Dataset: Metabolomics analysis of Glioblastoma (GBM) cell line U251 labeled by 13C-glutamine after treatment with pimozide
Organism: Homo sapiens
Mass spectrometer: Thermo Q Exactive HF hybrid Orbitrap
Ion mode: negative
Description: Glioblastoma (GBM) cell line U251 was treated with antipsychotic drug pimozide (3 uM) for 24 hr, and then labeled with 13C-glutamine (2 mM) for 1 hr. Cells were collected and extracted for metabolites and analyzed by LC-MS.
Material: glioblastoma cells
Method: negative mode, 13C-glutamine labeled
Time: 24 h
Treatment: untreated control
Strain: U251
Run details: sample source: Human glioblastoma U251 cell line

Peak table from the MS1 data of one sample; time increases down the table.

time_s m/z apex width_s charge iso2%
72 399.828 1.7e5 2 - -
72 291.944 1.7e5 1 - -
72 332.059 9.0e5 2 - -
72 203.799 5.0e5 4 - -
72 388.760 3.9e5 4 - -
72 234.869 3.5e5 4 - -
72 296.999 3.3e5 1 - -
72 334.055 3.0e5 1 - -
72 260.088 2.6e5 2 - -
72 275.017 9.8e5 11 - -
72 491.065 3.0e5 1 - -
72 493.061 2.9e5 1 - -
72 343.995 6.0e5 2 - -
72 247.040 4.7e5 1 - -
72 179.056 4.2e5 2 - -
72 344.075 3.9e5 2 - -
72 222.044 3.6e5 1 - -
72 100.961 2.7e5 1 - -
72 346.775 2.7e5 2 - -
72 136.033 1.7e5 3 - -
72 98.949 1.5e5 3 - -
73 200.805 6.3e5 5 - -
73 185.022 5.8e5 3 - -
73 149.009 3.4e5 1 - -
73 309.102 5.5e5 4 - -
73 250.860 4.2e5 5 - -
73 198.808 1.2e6 7 - -
73 119.947 6.9e5 8 - -
73 126.881 5.5e5 6 - -
73 163.025 3.9e5 1 - -
73 212.877 1.8e5 4 - -
73 384.718 5.1e5 4 - -
73 214.836 3.8e5 3 - -
73 442.677 2.8e5 3 - -
73 407.884 2.5e5 2 - -
73 192.034 2.7e5 2 - -
73 282.065 2.7e5 1 - -
73 156.878 2.5e5 6 - -
73 172.831 1.6e5 6 - -
73 504.629 1.5e5 2 - -
